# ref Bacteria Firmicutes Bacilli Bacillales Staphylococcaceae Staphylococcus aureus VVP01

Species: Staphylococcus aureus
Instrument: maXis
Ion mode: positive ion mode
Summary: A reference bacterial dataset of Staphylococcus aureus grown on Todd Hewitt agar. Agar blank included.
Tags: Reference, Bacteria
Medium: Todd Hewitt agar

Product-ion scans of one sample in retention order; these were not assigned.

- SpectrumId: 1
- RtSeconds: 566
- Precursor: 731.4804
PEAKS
mz:100.079 I:14
mz:117.093 I:14
mz:133.089 I:15
mz:200.085 I:17
mz:203.117 I:13
mz:239.136 I:12
mz:276.096 I:14
mz:291.214 I:13
mz:391.268 I:13
mz:615.400 I:13
mz:620.416 I:15
mz:650.474 I:21
mz:654.477 I:13
mz:671.448 I:23
mz:727.446 I:13
mz:728.495 I:43
mz:728.999 I:20
mz:731.479 I:100
//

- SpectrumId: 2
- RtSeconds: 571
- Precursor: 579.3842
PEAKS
mz:111.083 I:12
mz:115.042 I:13
mz:117.089 I:12
mz:182.021 I:11
mz:195.967 I:12
mz:293.155 I:13
mz:339.152 I:11
mz:353.118 I:16
mz:355.128 I:11
mz:391.233 I:12
mz:408.263 I:12
mz:465.244 I:19
mz:466.247 I:24
mz:467.261 I:17
mz:480.844 I:11
mz:518.374 I:13
mz:577.369 I:82
mz:579.386 I:100
//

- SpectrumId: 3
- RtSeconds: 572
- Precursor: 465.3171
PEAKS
mz:83.012 I:9
mz:107.091 I:9
mz:113.063 I:9
mz:114.063 I:9
mz:139.109 I:14
mz:141.055 I:24
mz:142.055 I:8
mz:165.050 I:12
mz:230.232 I:8
mz:311.086 I:11
mz:326.165 I:8
mz:351.182 I:18
mz:353.192 I:24
mz:355.186 I:10
mz:405.292 I:11
mz:441.325 I:8
mz:463.295 I:39
mz:465.316 I:100
//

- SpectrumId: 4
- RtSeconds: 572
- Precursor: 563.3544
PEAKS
mz:151.078 I:23
mz:169.086 I:23
mz:179.074 I:32
mz:197.079 I:97
mz:216.101 I:19
mz:310.310 I:23
mz:311.307 I:21
mz:390.199 I:26
mz:391.208 I:55
mz:451.230 I:25
mz:452.244 I:19
mz:459.270 I:21
mz:503.335 I:21
mz:504.342 I:23
mz:515.306 I:21
mz:561.330 I:24
mz:561.398 I:18
mz:563.353 I:100
//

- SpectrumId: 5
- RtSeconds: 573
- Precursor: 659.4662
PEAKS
mz:117.091 I:22
mz:145.050 I:11
mz:161.102 I:9
mz:161.122 I:8
mz:200.130 I:10
mz:210.075 I:12
mz:256.079 I:15
mz:285.110 I:15
mz:291.218 I:10
mz:301.126 I:9
mz:312.142 I:22
mz:368.210 I:9
mz:391.282 I:13
mz:434.532 I:8
mz:516.309 I:9
mz:542.363 I:18
mz:656.414 I:10
mz:659.468 I:100
//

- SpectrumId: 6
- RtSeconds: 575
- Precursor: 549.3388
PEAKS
mz:137.059 I:39
mz:165.054 I:70
mz:167.069 I:17
mz:183.066 I:55
mz:317.171 I:41
mz:376.183 I:33
mz:377.191 I:29
mz:378.187 I:22
mz:434.248 I:16
mz:437.215 I:50
mz:437.258 I:17
mz:489.316 I:38
mz:490.321 I:23
mz:491.323 I:19
mz:546.375 I:75
mz:547.381 I:44
mz:547.479 I:17
mz:549.338 I:100
//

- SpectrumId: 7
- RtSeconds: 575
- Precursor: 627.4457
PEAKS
mz:223.064 I:31
mz:266.138 I:100
mz:280.152 I:33
mz:284.149 I:32
mz:297.080 I:35
mz:306.133 I:19
mz:355.070 I:75
mz:356.070 I:57
mz:359.027 I:27
mz:371.103 I:44
mz:372.098 I:27
mz:373.092 I:20
mz:429.091 I:24
mz:445.120 I:31
mz:463.298 I:37
mz:568.417 I:22
mz:569.423 I:21
mz:625.402 I:18
//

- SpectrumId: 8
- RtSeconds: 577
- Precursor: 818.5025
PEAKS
mz:116.081 I:5
mz:184.073 I:28
mz:185.077 I:6
mz:187.096 I:5
mz:237.124 I:5
mz:314.189 I:5
mz:332.124 I:5
mz:332.191 I:8
mz:333.186 I:6
mz:334.186 I:5
mz:350.205 I:6
mz:353.165 I:5
mz:362.200 I:5
mz:379.162 I:5
mz:493.423 I:5
mz:742.537 I:5
mz:816.498 I:7
mz:818.504 I:100
//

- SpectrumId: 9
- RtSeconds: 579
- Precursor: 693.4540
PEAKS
mz:87.046 I:5
mz:211.094 I:7
mz:227.131 I:5
mz:311.301 I:4
mz:343.667 I:4
mz:437.213 I:10
mz:483.372 I:5
mz:505.352 I:9
mz:506.355 I:8
mz:507.337 I:5
mz:534.342 I:4
mz:675.479 I:4
mz:690.437 I:9
mz:690.555 I:5
mz:691.433 I:11
mz:691.511 I:4
mz:691.529 I:5
mz:693.454 I:100
//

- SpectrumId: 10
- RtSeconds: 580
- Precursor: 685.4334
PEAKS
mz:175.133 I:9
mz:205.088 I:6
mz:227.128 I:10
mz:229.144 I:6
mz:235.154 I:7
mz:242.281 I:9
mz:262.141 I:8
mz:263.143 I:7
mz:268.261 I:6
mz:280.153 I:52
mz:281.150 I:12
mz:282.152 I:7
mz:287.161 I:6
mz:295.176 I:7
mz:333.077 I:7
mz:397.223 I:9
mz:683.436 I:13
mz:685.432 I:100
//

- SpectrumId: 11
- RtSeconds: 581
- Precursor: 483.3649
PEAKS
mz:108.090 I:9
mz:111.083 I:9
mz:135.080 I:8
mz:151.078 I:8
mz:153.116 I:8
mz:167.073 I:8
mz:171.087 I:8
mz:174.132 I:8
mz:199.098 I:11
mz:209.127 I:8
mz:230.256 I:10
mz:304.796 I:8
mz:313.063 I:9
mz:393.340 I:8
mz:480.338 I:11
mz:480.349 I:10
mz:481.259 I:15
mz:483.365 I:100
//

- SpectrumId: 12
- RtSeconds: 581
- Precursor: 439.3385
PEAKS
mz:84.082 I:13
mz:103.056 I:14
mz:111.081 I:13
mz:129.083 I:14
mz:140.048 I:14
mz:163.129 I:22
mz:166.131 I:16
mz:184.889 I:22
mz:214.252 I:22
mz:235.135 I:13
mz:271.042 I:13
mz:273.263 I:15
mz:315.173 I:13
mz:381.193 I:13
mz:437.188 I:19
mz:437.238 I:26
mz:437.326 I:13
mz:439.340 I:100
//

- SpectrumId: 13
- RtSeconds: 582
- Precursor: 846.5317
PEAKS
mz:81.073 I:16
mz:133.114 I:16
mz:406.185 I:19
mz:449.368 I:14
mz:459.010 I:16
mz:462.240 I:14
mz:478.336 I:18
mz:712.979 I:13
mz:783.506 I:14
mz:784.515 I:15
mz:786.501 I:15
mz:788.516 I:16
mz:807.999 I:14
mz:842.566 I:15
mz:843.533 I:44
mz:844.519 I:48
mz:844.599 I:17
mz:846.531 I:100
//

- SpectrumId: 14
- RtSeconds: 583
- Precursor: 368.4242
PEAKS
mz:79.052 I:5
mz:93.071 I:6
mz:99.030 I:4
mz:109.099 I:4
mz:114.091 I:4
mz:123.117 I:6
mz:145.101 I:5
mz:147.086 I:5
mz:148.074 I:4
mz:162.135 I:4
mz:174.085 I:5
mz:187.145 I:4
mz:213.976 I:4
mz:301.142 I:4
mz:324.325 I:20
mz:325.329 I:5
mz:350.340 I:4
mz:368.423 I:100
//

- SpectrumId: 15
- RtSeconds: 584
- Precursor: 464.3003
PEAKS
mz:123.126 I:13
mz:153.062 I:13
mz:161.134 I:13
mz:180.103 I:13
mz:190.084 I:38
mz:191.088 I:21
mz:194.045 I:21
mz:198.963 I:14
mz:208.101 I:16
mz:222.041 I:100
mz:223.044 I:14
mz:278.102 I:98
mz:279.108 I:16
mz:296.113 I:17
mz:334.164 I:34
mz:352.172 I:16
mz:355.080 I:21
mz:390.228 I:26
//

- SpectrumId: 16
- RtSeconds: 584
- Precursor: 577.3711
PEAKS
mz:147.079 I:16
mz:167.003 I:18
mz:181.078 I:17
mz:209.124 I:21
mz:234.182 I:18
mz:239.229 I:18
mz:336.099 I:17
mz:353.177 I:20
mz:409.111 I:17
mz:445.423 I:17
mz:465.242 I:67
mz:466.255 I:27
mz:574.445 I:17
mz:574.891 I:17
mz:575.353 I:22
mz:575.406 I:17
mz:575.477 I:27
mz:577.370 I:100
//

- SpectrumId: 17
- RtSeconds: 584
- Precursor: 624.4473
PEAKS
mz:133.062 I:16
mz:182.081 I:15
mz:207.135 I:18
mz:216.137 I:19
mz:217.115 I:15
mz:234.148 I:29
mz:235.132 I:32
mz:244.133 I:16
mz:262.142 I:30
mz:280.153 I:100
mz:281.160 I:35
mz:284.148 I:21
mz:298.169 I:58
mz:335.194 I:44
mz:336.200 I:16
mz:396.270 I:15
mz:621.425 I:16
mz:622.031 I:44
//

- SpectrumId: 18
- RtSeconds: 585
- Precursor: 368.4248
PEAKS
mz:85.100 I:4
mz:86.097 I:5
mz:121.067 I:3
mz:123.115 I:4
mz:125.166 I:4
mz:135.112 I:3
mz:137.128 I:4
mz:149.136 I:4
mz:184.223 I:5
mz:206.774 I:4
mz:218.116 I:4
mz:233.234 I:4
mz:254.101 I:3
mz:266.960 I:5
mz:324.326 I:16
mz:325.326 I:6
mz:326.833 I:3
mz:368.423 I:100
//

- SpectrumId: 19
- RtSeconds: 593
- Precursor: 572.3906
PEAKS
mz:177.084 I:11
mz:202.117 I:10
mz:220.138 I:7
mz:248.127 I:18
mz:249.125 I:8
mz:266.139 I:18
mz:317.177 I:7
mz:349.146 I:6
mz:400.243 I:10
mz:413.262 I:6
mz:457.304 I:6
mz:460.265 I:17
mz:461.266 I:6
mz:512.369 I:11
mz:513.377 I:7
mz:569.430 I:15
mz:570.436 I:7
mz:572.390 I:100
//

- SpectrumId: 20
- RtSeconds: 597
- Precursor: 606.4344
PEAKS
mz:149.096 I:25
mz:190.124 I:20
mz:217.119 I:24
mz:218.121 I:19
mz:235.134 I:74
mz:258.147 I:86
mz:276.158 I:100
mz:277.161 I:39
mz:322.163 I:50
mz:336.178 I:47
mz:337.179 I:34
mz:364.174 I:29
mz:382.186 I:28
mz:434.290 I:47
mz:435.302 I:22
mz:494.311 I:24
mz:604.407 I:33
mz:606.435 I:75
//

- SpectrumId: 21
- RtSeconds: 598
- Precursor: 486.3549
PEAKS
mz:97.102 I:11
mz:129.970 I:10
mz:137.055 I:10
mz:139.074 I:10
mz:181.089 I:10
mz:200.139 I:10
mz:227.204 I:11
mz:240.229 I:9
mz:262.249 I:10
mz:265.069 I:9
mz:283.257 I:15
mz:295.139 I:10
mz:321.124 I:20
mz:374.228 I:55
mz:375.229 I:21
mz:410.350 I:11
mz:483.360 I:13
mz:486.357 I:100
//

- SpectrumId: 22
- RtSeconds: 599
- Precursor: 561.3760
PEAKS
mz:112.120 I:9
mz:179.078 I:9
mz:209.116 I:9
mz:236.124 I:9
mz:237.111 I:42
mz:238.118 I:17
mz:310.301 I:10
mz:444.279 I:14
mz:449.250 I:21
mz:451.264 I:14
mz:474.364 I:9
mz:501.376 I:12
mz:515.311 I:10
mz:558.458 I:10
mz:559.381 I:14
mz:559.462 I:9
mz:559.513 I:10
mz:561.377 I:100
//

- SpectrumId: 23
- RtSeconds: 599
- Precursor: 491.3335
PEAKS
mz:109.101 I:8
mz:151.072 I:9
mz:163.058 I:12
mz:164.136 I:9
mz:169.083 I:9
mz:247.164 I:9
mz:265.054 I:8
mz:321.127 I:15
mz:345.238 I:8
mz:363.177 I:11
mz:369.046 I:11
mz:377.181 I:11
mz:379.201 I:17
mz:433.319 I:11
mz:488.369 I:8
mz:489.389 I:13
mz:489.421 I:12
mz:491.333 I:100
//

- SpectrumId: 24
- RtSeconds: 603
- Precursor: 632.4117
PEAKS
mz:156.067 I:12
mz:157.067 I:13
mz:177.114 I:13
mz:227.101 I:14
mz:246.119 I:12
mz:269.148 I:13
mz:283.273 I:12
mz:371.103 I:13
mz:408.155 I:20
mz:413.263 I:12
mz:423.289 I:12
mz:436.710 I:13
mz:520.284 I:35
mz:521.280 I:14
mz:577.372 I:19
mz:577.458 I:17
mz:630.534 I:14
mz:632.410 I:100
//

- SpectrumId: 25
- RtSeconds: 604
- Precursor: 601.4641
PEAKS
mz:97.044 I:3
mz:175.136 I:4
mz:177.117 I:4
mz:207.138 I:4
mz:225.091 I:3
mz:234.109 I:4
mz:239.164 I:5
mz:249.181 I:6
mz:251.127 I:3
mz:255.227 I:3
mz:269.156 I:3
mz:272.163 I:4
mz:311.833 I:3
mz:318.166 I:3
mz:421.247 I:7
mz:598.394 I:5
mz:599.413 I:4
mz:601.463 I:100
//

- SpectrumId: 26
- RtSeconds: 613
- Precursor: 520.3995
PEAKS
mz:149.097 I:15
mz:163.114 I:7
mz:173.100 I:6
mz:190.123 I:18
mz:191.105 I:14
mz:192.108 I:7
mz:209.115 I:6
mz:219.103 I:6
mz:232.131 I:16
mz:233.132 I:6
mz:250.143 I:100
mz:251.147 I:19
mz:278.137 I:33
mz:279.135 I:6
mz:296.147 I:22
mz:409.281 I:5
mz:517.421 I:7
mz:520.397 I:45
//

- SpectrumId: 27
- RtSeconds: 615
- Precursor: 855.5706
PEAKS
mz:356.065 I:14
mz:358.159 I:15
mz:360.179 I:15
mz:376.179 I:20
mz:378.189 I:26
mz:379.193 I:13
mz:415.234 I:17
mz:415.278 I:14
mz:416.232 I:12
mz:420.211 I:14
mz:421.257 I:16
mz:434.252 I:15
mz:688.480 I:12
mz:691.433 I:18
mz:798.529 I:12
mz:852.546 I:18
mz:853.555 I:14
mz:855.569 I:100
//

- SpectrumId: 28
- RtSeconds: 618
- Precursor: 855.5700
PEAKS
mz:224.063 I:12
mz:243.286 I:11
mz:300.057 I:10
mz:333.175 I:10
mz:342.231 I:14
mz:378.186 I:14
mz:387.227 I:16
mz:388.234 I:13
mz:415.219 I:22
mz:433.243 I:12
mz:494.268 I:17
mz:517.334 I:12
mz:519.290 I:11
mz:572.389 I:10
mz:605.396 I:10
mz:683.421 I:11
mz:692.445 I:12
mz:855.568 I:100
//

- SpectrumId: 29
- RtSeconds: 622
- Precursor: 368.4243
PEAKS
mz:127.036 I:3
mz:135.851 I:4
mz:142.886 I:3
mz:145.147 I:4
mz:165.077 I:4
mz:183.190 I:3
mz:232.043 I:4
mz:239.112 I:3
mz:268.978 I:3
mz:269.931 I:3
mz:284.294 I:3
mz:285.295 I:4
mz:324.326 I:15
mz:325.329 I:4
mz:332.106 I:3
mz:334.308 I:3
mz:366.257 I:3
mz:368.426 I:100
//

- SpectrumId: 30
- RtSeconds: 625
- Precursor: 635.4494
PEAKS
mz:107.971 I:6
mz:116.085 I:6
mz:216.157 I:6
mz:247.202 I:6
mz:302.223 I:6
mz:411.199 I:8
mz:497.280 I:8
mz:505.307 I:8
mz:521.305 I:30
mz:521.376 I:6
mz:522.314 I:6
mz:523.319 I:20
mz:524.320 I:10
mz:632.395 I:6
mz:632.550 I:9
mz:633.433 I:78
mz:633.531 I:6
mz:635.449 I:100
//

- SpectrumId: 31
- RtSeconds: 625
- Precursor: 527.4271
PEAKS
mz:85.100 I:11
mz:91.121 I:11
mz:130.158 I:10
mz:163.091 I:10
mz:178.028 I:10
mz:191.032 I:11
mz:203.151 I:9
mz:209.104 I:10
mz:237.142 I:9
mz:265.177 I:10
mz:357.141 I:9
mz:359.806 I:9
mz:467.203 I:14
mz:480.435 I:9
mz:510.449 I:11
mz:525.287 I:13
mz:525.422 I:13
mz:527.428 I:100
//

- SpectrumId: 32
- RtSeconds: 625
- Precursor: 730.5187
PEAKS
mz:167.142 I:14
mz:216.127 I:15
mz:221.142 I:20
mz:273.710 I:16
mz:337.106 I:14
mz:343.280 I:16
mz:371.161 I:22
mz:377.318 I:17
mz:408.207 I:19
mz:513.328 I:15
mz:522.461 I:17
mz:554.856 I:16
mz:658.542 I:15
mz:685.430 I:18
mz:727.462 I:60
mz:727.976 I:15
mz:728.494 I:42
mz:730.526 I:100
//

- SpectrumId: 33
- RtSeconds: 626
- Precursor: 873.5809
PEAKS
mz:117.089 I:15
mz:157.120 I:7
mz:175.136 I:7
mz:273.190 I:7
mz:299.176 I:7
mz:399.264 I:6
mz:493.410 I:12
mz:504.315 I:7
mz:645.356 I:7
mz:665.449 I:6
mz:791.574 I:16
mz:792.573 I:8
mz:813.558 I:33
mz:813.681 I:6
mz:814.558 I:17
mz:826.501 I:7
mz:871.566 I:11
mz:873.581 I:100
//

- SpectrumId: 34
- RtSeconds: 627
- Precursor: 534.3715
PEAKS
mz:150.130 I:12
mz:151.072 I:12
mz:219.142 I:12
mz:248.902 I:15
mz:251.044 I:24
mz:307.110 I:67
mz:308.109 I:36
mz:309.108 I:12
mz:336.409 I:13
mz:363.170 I:100
mz:364.176 I:64
mz:419.233 I:64
mz:420.241 I:19
mz:421.261 I:13
mz:531.388 I:18
mz:532.346 I:15
mz:532.384 I:12
mz:532.412 I:12
//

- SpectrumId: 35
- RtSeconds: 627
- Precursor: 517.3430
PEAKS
mz:189.169 I:12
mz:237.105 I:8
mz:251.046 I:65
mz:252.050 I:12
mz:261.223 I:9
mz:307.108 I:62
mz:308.112 I:12
mz:363.169 I:100
mz:363.212 I:13
mz:364.174 I:21
mz:407.235 I:20
mz:410.451 I:9
mz:419.236 I:29
mz:420.230 I:9
mz:515.361 I:38
mz:515.412 I:18
mz:515.431 I:12
mz:515.488 I:12
//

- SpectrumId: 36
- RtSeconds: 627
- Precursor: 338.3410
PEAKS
mz:97.100 I:90
mz:105.069 I:64
mz:109.101 I:94
mz:126.980 I:81
mz:137.128 I:50
mz:142.112 I:100
mz:145.099 I:66
mz:178.124 I:67
mz:197.049 I:94
mz:219.101 I:34
mz:224.129 I:64
mz:241.135 I:56
mz:243.214 I:56
mz:269.190 I:53
mz:298.317 I:81
mz:325.312 I:94
mz:336.252 I:54
//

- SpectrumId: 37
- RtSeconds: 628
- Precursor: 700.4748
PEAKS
mz:115.076 I:13
mz:148.091 I:13
mz:216.075 I:13
mz:235.160 I:15
mz:237.072 I:13
mz:320.152 I:44
mz:341.132 I:12
mz:355.069 I:16
mz:373.289 I:12
mz:528.318 I:14
mz:588.356 I:15
mz:640.453 I:20
mz:642.476 I:14
mz:697.504 I:18
mz:698.448 I:16
mz:698.501 I:21
mz:698.531 I:16
mz:700.477 I:100
//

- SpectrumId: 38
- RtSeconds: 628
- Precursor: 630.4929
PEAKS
mz:177.054 I:24
mz:177.220 I:25
mz:186.123 I:27
mz:195.066 I:36
mz:221.056 I:24
mz:239.052 I:53
mz:241.071 I:100
mz:242.066 I:24
mz:259.075 I:27
mz:280.159 I:33
mz:335.215 I:24
mz:363.174 I:30
mz:409.182 I:30
mz:428.318 I:26
mz:502.315 I:31
mz:521.308 I:46
mz:621.416 I:26
mz:630.502 I:29
//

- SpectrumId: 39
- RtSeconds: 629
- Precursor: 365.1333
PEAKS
mz:110.133 I:65
mz:111.076 I:53
mz:130.962 I:55
mz:149.135 I:55
mz:151.115 I:54
mz:163.073 I:55
mz:168.192 I:67
mz:179.104 I:64
mz:183.184 I:49
mz:184.167 I:37
mz:200.195 I:44
mz:212.150 I:65
mz:221.970 I:67
mz:265.131 I:60
mz:285.301 I:53
mz:324.322 I:97
mz:349.332 I:40
mz:363.157 I:100
//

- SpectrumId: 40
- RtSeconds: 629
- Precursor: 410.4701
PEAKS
mz:83.086 I:14
mz:95.088 I:12
mz:107.966 I:9
mz:127.112 I:10
mz:193.197 I:12
mz:215.254 I:13
mz:227.141 I:11
mz:242.279 I:10
mz:243.217 I:11
mz:243.285 I:9
mz:245.224 I:11
mz:255.157 I:9
mz:301.144 I:10
mz:369.217 I:11
mz:372.333 I:9
mz:373.416 I:9
mz:380.754 I:10
mz:410.471 I:100
//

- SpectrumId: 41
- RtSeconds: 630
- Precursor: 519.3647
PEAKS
mz:116.052 I:6
mz:130.160 I:9
mz:189.168 I:6
mz:237.145 I:7
mz:253.179 I:8
mz:295.111 I:15
mz:295.166 I:7
mz:307.111 I:7
mz:334.072 I:7
mz:407.238 I:27
mz:408.242 I:9
mz:409.266 I:7
mz:459.404 I:8
mz:463.302 I:8
mz:517.306 I:6
mz:517.399 I:14
mz:517.442 I:13
mz:519.365 I:100
//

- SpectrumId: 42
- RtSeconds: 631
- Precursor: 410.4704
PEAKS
mz:109.103 I:19
mz:127.112 I:18
mz:158.055 I:10
mz:161.127 I:10
mz:163.038 I:10
mz:163.142 I:13
mz:181.158 I:10
mz:201.090 I:10
mz:207.165 I:10
mz:212.239 I:10
mz:214.251 I:30
mz:215.250 I:12
mz:228.237 I:11
mz:240.266 I:10
mz:307.924 I:13
mz:352.352 I:12
mz:395.380 I:11
mz:410.470 I:100
//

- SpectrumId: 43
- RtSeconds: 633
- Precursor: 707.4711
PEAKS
mz:157.121 I:5
mz:206.139 I:5
mz:211.176 I:4
mz:242.279 I:6
mz:254.205 I:5
mz:322.164 I:6
mz:468.819 I:4
mz:534.340 I:6
mz:551.347 I:5
mz:593.319 I:5
mz:594.362 I:7
mz:595.342 I:10
mz:607.387 I:8
mz:625.483 I:5
mz:646.463 I:10
mz:647.469 I:13
mz:705.452 I:28
mz:707.471 I:100
//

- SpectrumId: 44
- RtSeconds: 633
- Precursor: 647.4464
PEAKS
mz:117.093 I:10
mz:214.176 I:10
mz:215.169 I:10
mz:264.264 I:27
mz:279.156 I:10
mz:279.196 I:11
mz:281.139 I:10
mz:282.324 I:11
mz:405.188 I:11
mz:439.173 I:12
mz:496.833 I:13
mz:534.343 I:18
mz:535.330 I:19
mz:536.330 I:14
mz:644.387 I:15
mz:645.426 I:19
mz:645.490 I:52
mz:647.448 I:100
//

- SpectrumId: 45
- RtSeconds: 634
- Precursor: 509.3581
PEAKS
mz:148.987 I:11
mz:163.157 I:9
mz:186.083 I:10
mz:238.178 I:9
mz:256.265 I:14
mz:283.274 I:9
mz:283.304 I:10
mz:285.130 I:9
mz:301.101 I:11
mz:311.293 I:9
mz:326.306 I:12
mz:363.772 I:9
mz:397.236 I:36
mz:398.234 I:11
mz:467.323 I:9
mz:469.321 I:9
mz:507.332 I:35
mz:509.362 I:100
//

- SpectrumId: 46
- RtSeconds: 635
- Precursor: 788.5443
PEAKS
mz:87.047 I:16
mz:124.088 I:22
mz:175.130 I:15
mz:184.077 I:10
mz:233.179 I:11
mz:346.162 I:13
mz:389.211 I:11
mz:554.369 I:10
mz:705.549 I:18
mz:706.528 I:11
mz:727.524 I:17
mz:728.514 I:12
mz:730.597 I:10
mz:785.510 I:59
mz:786.016 I:85
mz:786.512 I:60
mz:787.021 I:39
mz:788.546 I:100
//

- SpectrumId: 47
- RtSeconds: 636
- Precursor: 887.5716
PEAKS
mz:208.134 I:3
mz:299.257 I:13
mz:300.261 I:10
mz:307.199 I:3
mz:314.207 I:3
mz:337.123 I:2
mz:399.202 I:3
mz:406.903 I:2
mz:409.208 I:2
mz:495.346 I:2
mz:521.390 I:2
mz:523.483 I:3
mz:523.509 I:3
mz:524.472 I:3
mz:525.480 I:8
mz:826.587 I:3
mz:882.603 I:3
mz:887.571 I:100
//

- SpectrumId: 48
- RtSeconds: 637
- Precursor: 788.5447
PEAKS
mz:87.049 I:10
mz:115.078 I:14
mz:117.091 I:11
mz:130.158 I:14
mz:295.129 I:17
mz:295.163 I:10
mz:311.111 I:16
mz:323.162 I:10
mz:675.406 I:10
mz:705.543 I:12
mz:706.539 I:13
mz:707.539 I:10
mz:727.528 I:28
mz:728.529 I:10
mz:785.516 I:38
mz:786.015 I:30
mz:786.521 I:41
mz:788.549 I:100
//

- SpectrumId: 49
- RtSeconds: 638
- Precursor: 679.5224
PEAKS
mz:117.095 I:20
mz:353.209 I:19
mz:391.258 I:100
mz:392.263 I:21
mz:393.256 I:18
mz:409.270 I:18
mz:465.336 I:28
mz:466.328 I:23
mz:519.362 I:23
mz:521.392 I:16
mz:522.416 I:19
mz:551.328 I:20
mz:567.397 I:18
mz:595.466 I:27
mz:607.390 I:23
mz:621.404 I:18
mz:677.412 I:34
mz:679.522 I:38
//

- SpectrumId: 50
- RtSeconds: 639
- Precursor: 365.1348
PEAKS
mz:149.133 I:52
mz:161.071 I:63
mz:173.100 I:67
mz:197.057 I:67
mz:215.179 I:88
mz:233.231 I:85
mz:266.723 I:100
mz:277.147 I:73
mz:284.296 I:41
mz:295.132 I:62
mz:303.074 I:99
mz:319.217 I:56
mz:324.323 I:75
mz:363.162 I:82
//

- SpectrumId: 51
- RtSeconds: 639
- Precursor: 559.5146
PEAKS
mz:117.093 I:15
mz:123.121 I:14
mz:124.865 I:11
mz:175.146 I:12
mz:177.112 I:13
mz:252.181 I:11
mz:253.186 I:14
mz:300.143 I:12
mz:335.203 I:11
mz:373.193 I:12
mz:477.411 I:12
mz:500.370 I:11
mz:515.305 I:11
mz:515.337 I:14
mz:515.510 I:15
mz:536.012 I:13
mz:557.440 I:80
mz:559.518 I:100
//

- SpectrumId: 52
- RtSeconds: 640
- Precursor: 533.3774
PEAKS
mz:153.094 I:14
mz:155.071 I:13
mz:168.144 I:14
mz:181.156 I:14
mz:217.108 I:14
mz:220.173 I:13
mz:254.247 I:23
mz:266.173 I:19
mz:282.279 I:58
mz:379.295 I:15
mz:421.254 I:17
mz:449.418 I:16
mz:477.298 I:14
mz:531.251 I:14
mz:531.306 I:13
mz:531.379 I:30
mz:531.477 I:29
mz:533.382 I:100
//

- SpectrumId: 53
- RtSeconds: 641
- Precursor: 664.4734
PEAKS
mz:130.160 I:19
mz:163.078 I:20
mz:203.127 I:33
mz:353.394 I:18
mz:392.278 I:19
mz:392.327 I:18
mz:437.259 I:17
mz:496.264 I:18
mz:508.367 I:17
mz:521.367 I:17
mz:551.327 I:36
mz:552.355 I:20
mz:603.436 I:25
mz:661.447 I:17
mz:661.479 I:40
mz:662.455 I:18
mz:662.501 I:19
mz:664.473 I:100
//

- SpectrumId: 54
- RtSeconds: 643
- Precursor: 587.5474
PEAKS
mz:89.064 I:12
mz:117.093 I:12
mz:133.096 I:10
mz:147.055 I:14
mz:156.038 I:11
mz:167.111 I:22
mz:200.128 I:11
mz:209.116 I:11
mz:218.084 I:12
mz:289.250 I:11
mz:307.213 I:11
mz:319.245 I:12
mz:367.166 I:11
mz:431.224 I:11
mz:573.409 I:15
mz:585.383 I:10
mz:585.469 I:80
mz:587.546 I:100
//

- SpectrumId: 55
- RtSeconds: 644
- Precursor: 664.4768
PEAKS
mz:278.137 I:11
mz:334.198 I:9
mz:380.207 I:21
mz:394.223 I:10
mz:396.238 I:14
mz:440.224 I:12
mz:492.333 I:25
mz:495.262 I:12
mz:508.363 I:14
mz:510.361 I:10
mz:551.300 I:9
mz:552.351 I:28
mz:553.348 I:20
mz:604.465 I:11
mz:661.465 I:22
mz:662.479 I:32
mz:662.769 I:10
mz:664.479 I:100
//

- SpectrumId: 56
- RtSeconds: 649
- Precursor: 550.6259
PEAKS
mz:117.095 I:8
mz:130.158 I:7
mz:165.166 I:7
mz:171.142 I:7
mz:190.148 I:7
mz:209.136 I:6
mz:262.220 I:7
mz:296.334 I:6
mz:298.272 I:8
mz:335.225 I:8
mz:419.082 I:7
mz:422.790 I:7
mz:504.247 I:8
mz:509.412 I:8
mz:538.670 I:6
mz:547.340 I:7
mz:548.351 I:10
mz:550.627 I:100
//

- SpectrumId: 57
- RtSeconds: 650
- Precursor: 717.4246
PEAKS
mz:117.092 I:22
mz:131.036 I:16
mz:221.083 I:33
mz:223.805 I:16
mz:249.077 I:17
mz:265.067 I:25
mz:267.087 I:41
mz:283.123 I:17
mz:341.158 I:19
mz:515.253 I:20
mz:631.333 I:19
mz:647.423 I:37
mz:661.460 I:17
mz:669.400 I:87
mz:670.407 I:33
mz:702.401 I:100
mz:703.409 I:37
mz:717.422 I:31
//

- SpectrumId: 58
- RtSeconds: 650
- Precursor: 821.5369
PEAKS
mz:99.081 I:13
mz:130.163 I:10
mz:145.104 I:12
mz:186.120 I:10
mz:251.162 I:11
mz:265.104 I:11
mz:331.214 I:10
mz:365.131 I:10
mz:388.174 I:12
mz:435.212 I:10
mz:435.279 I:11
mz:536.325 I:10
mz:723.763 I:11
mz:761.522 I:19
mz:817.557 I:28
mz:818.566 I:21
mz:819.522 I:86
mz:821.538 I:100
//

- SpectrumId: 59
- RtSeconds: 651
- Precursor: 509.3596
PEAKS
mz:109.103 I:11
mz:133.091 I:8
mz:149.026 I:7
mz:231.204 I:7
mz:254.256 I:6
mz:262.254 I:6
mz:282.279 I:7
mz:285.107 I:7
mz:341.206 I:7
mz:343.140 I:7
mz:381.352 I:6
mz:382.086 I:6
mz:397.233 I:27
mz:451.329 I:7
mz:469.326 I:8
mz:507.329 I:31
mz:507.384 I:8
mz:509.358 I:100
//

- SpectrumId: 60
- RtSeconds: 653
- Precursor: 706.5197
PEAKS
mz:185.122 I:15
mz:205.096 I:17
mz:269.092 I:20
mz:282.044 I:15
mz:322.168 I:15
mz:418.255 I:20
mz:482.272 I:57
mz:486.765 I:16
mz:549.852 I:15
mz:553.737 I:15
mz:594.399 I:61
mz:595.401 I:20
mz:702.509 I:45
mz:703.510 I:29
mz:704.468 I:24
mz:704.507 I:14
mz:704.970 I:16
mz:706.519 I:100
//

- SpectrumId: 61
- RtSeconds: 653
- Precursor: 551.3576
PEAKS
mz:169.929 I:76
mz:177.054 I:68
mz:207.131 I:68
mz:232.294 I:76
mz:285.019 I:69
mz:285.281 I:76
mz:295.270 I:73
mz:299.258 I:73
mz:357.156 I:81
mz:399.184 I:74
mz:403.226 I:81
mz:413.320 I:88
mz:443.818 I:80
mz:465.241 I:80
mz:467.200 I:100
mz:517.466 I:74
mz:548.357 I:81
mz:549.341 I:92
//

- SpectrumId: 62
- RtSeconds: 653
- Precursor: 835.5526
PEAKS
mz:99.081 I:15
mz:115.073 I:12
mz:161.114 I:15
mz:175.146 I:12
mz:183.085 I:11
mz:186.126 I:12
mz:187.098 I:12
mz:191.070 I:12
mz:199.139 I:11
mz:233.176 I:19
mz:242.295 I:19
mz:247.177 I:15
mz:326.320 I:14
mz:521.399 I:12
mz:581.417 I:11
mz:833.533 I:36
mz:833.591 I:22
mz:835.560 I:100
//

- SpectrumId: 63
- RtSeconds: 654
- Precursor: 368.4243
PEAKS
mz:97.102 I:4
mz:131.090 I:3
mz:178.095 I:4
mz:183.188 I:4
mz:214.156 I:3
mz:219.976 I:3
mz:248.122 I:3
mz:271.861 I:4
mz:275.997 I:3
mz:279.240 I:4
mz:314.285 I:3
mz:324.328 I:12
mz:324.871 I:3
mz:325.326 I:5
mz:338.202 I:3
mz:365.157 I:4
mz:366.161 I:3
mz:368.426 I:100
//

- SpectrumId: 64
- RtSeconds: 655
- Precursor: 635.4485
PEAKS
mz:123.045 I:3
mz:133.084 I:4
mz:155.103 I:3
mz:240.195 I:3
mz:353.114 I:3
mz:409.197 I:4
mz:466.245 I:4
mz:467.204 I:4
mz:521.307 I:14
mz:522.306 I:8
mz:523.324 I:11
mz:524.324 I:3
mz:525.319 I:3
mz:577.372 I:4
mz:633.372 I:3
mz:633.434 I:68
mz:633.528 I:3
mz:635.447 I:100
//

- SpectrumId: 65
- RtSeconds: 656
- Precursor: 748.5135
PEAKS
mz:157.123 I:36
mz:175.133 I:17
mz:206.135 I:26
mz:215.103 I:14
mz:216.923 I:15
mz:219.808 I:14
mz:233.171 I:23
mz:235.161 I:23
mz:242.054 I:14
mz:252.175 I:14
mz:283.267 I:14
mz:465.326 I:16
mz:744.576 I:17
mz:745.507 I:27
mz:745.542 I:31
mz:746.533 I:35
mz:746.585 I:18
mz:748.507 I:100
//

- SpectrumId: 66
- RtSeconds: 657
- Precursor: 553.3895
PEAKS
mz:188.073 I:6
mz:199.133 I:7
mz:224.198 I:6
mz:263.191 I:8
mz:271.154 I:6
mz:298.349 I:7
mz:312.076 I:6
mz:313.180 I:100
mz:314.178 I:12
mz:315.181 I:8
mz:467.198 I:5
mz:471.340 I:6
mz:550.628 I:53
mz:551.259 I:6
mz:551.355 I:40
mz:551.440 I:8
mz:551.633 I:17
mz:553.384 I:19
//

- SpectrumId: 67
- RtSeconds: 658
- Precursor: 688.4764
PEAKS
mz:152.969 I:10
mz:229.148 I:9
mz:331.202 I:10
mz:342.209 I:9
mz:409.767 I:10
mz:447.296 I:9
mz:464.224 I:12
mz:553.392 I:15
mz:576.350 I:18
mz:577.356 I:20
mz:604.453 I:11
mz:629.536 I:12
mz:679.457 I:10
mz:685.437 I:40
mz:685.508 I:15
mz:686.443 I:29
mz:686.504 I:9
mz:688.475 I:100
//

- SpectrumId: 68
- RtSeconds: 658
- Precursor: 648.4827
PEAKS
mz:117.089 I:32
mz:177.089 I:66
mz:178.090 I:30
mz:242.283 I:31
mz:249.152 I:30
mz:286.143 I:85
mz:310.205 I:33
mz:350.174 I:34
mz:361.220 I:37
mz:378.225 I:100
mz:379.235 I:44
mz:406.222 I:40
mz:407.228 I:31
mz:463.297 I:43
mz:490.347 I:39
mz:645.504 I:63
mz:645.513 I:62
mz:646.495 I:54
//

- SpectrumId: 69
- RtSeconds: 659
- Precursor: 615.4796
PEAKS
mz:87.046 I:17
mz:169.051 I:31
mz:177.089 I:100
mz:193.117 I:48
mz:195.062 I:20
mz:203.137 I:15
mz:241.070 I:24
mz:297.212 I:13
mz:309.202 I:20
mz:313.181 I:33
mz:337.232 I:55
mz:469.349 I:40
mz:497.375 I:17
mz:507.320 I:25
mz:546.473 I:13
mz:553.390 I:15
mz:612.394 I:17
mz:612.905 I:16
//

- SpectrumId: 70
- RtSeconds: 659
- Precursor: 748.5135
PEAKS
mz:115.072 I:20
mz:117.089 I:14
mz:177.121 I:21
mz:186.125 I:19
mz:204.121 I:13
mz:206.140 I:15
mz:216.955 I:13
mz:235.164 I:22
mz:405.316 I:15
mz:447.297 I:13
mz:553.388 I:14
mz:554.403 I:14
mz:657.782 I:13
mz:745.525 I:16
mz:745.840 I:15
mz:746.409 I:14
mz:746.503 I:24
mz:748.514 I:100
//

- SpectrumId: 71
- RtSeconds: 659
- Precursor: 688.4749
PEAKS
mz:89.061 I:13
mz:171.183 I:10
mz:175.125 I:10
mz:203.125 I:11
mz:278.136 I:10
mz:313.179 I:11
mz:351.729 I:10
mz:354.362 I:12
mz:415.939 I:10
mz:535.289 I:10
mz:553.385 I:16
mz:554.385 I:11
mz:576.342 I:23
mz:577.356 I:10
mz:644.719 I:10
mz:685.432 I:38
mz:686.442 I:19
mz:688.475 I:100
//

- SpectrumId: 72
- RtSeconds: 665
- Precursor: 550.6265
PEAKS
mz:76.923 I:8
mz:99.121 I:9
mz:117.106 I:8
mz:133.089 I:8
mz:151.089 I:8
mz:185.121 I:8
mz:215.144 I:9
mz:233.173 I:8
mz:234.176 I:8
mz:263.195 I:14
mz:312.170 I:8
mz:313.181 I:100
mz:327.233 I:8
mz:359.319 I:9
mz:370.235 I:7
mz:384.203 I:12
mz:547.398 I:11
mz:550.625 I:64
//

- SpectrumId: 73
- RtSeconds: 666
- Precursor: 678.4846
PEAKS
mz:99.083 I:44
mz:108.090 I:45
mz:131.160 I:45
mz:177.118 I:62
mz:200.122 I:51
mz:208.137 I:44
mz:247.830 I:47
mz:357.137 I:52
mz:368.351 I:57
mz:435.333 I:47
mz:447.385 I:46
mz:607.379 I:61
mz:661.450 I:49
mz:662.463 I:53
mz:675.463 I:99
mz:675.515 I:50
mz:676.515 I:100
mz:678.487 I:85
//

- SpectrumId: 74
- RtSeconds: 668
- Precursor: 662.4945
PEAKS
mz:99.081 I:10
mz:103.042 I:14
mz:143.104 I:10
mz:175.115 I:10
mz:282.328 I:11
mz:306.141 I:13
mz:307.185 I:10
mz:313.183 I:10
mz:319.213 I:13
mz:355.276 I:10
mz:389.219 I:10
mz:395.254 I:11
mz:420.301 I:18
mz:551.329 I:10
mz:552.330 I:11
mz:564.364 I:10
mz:660.473 I:18
mz:662.495 I:100
//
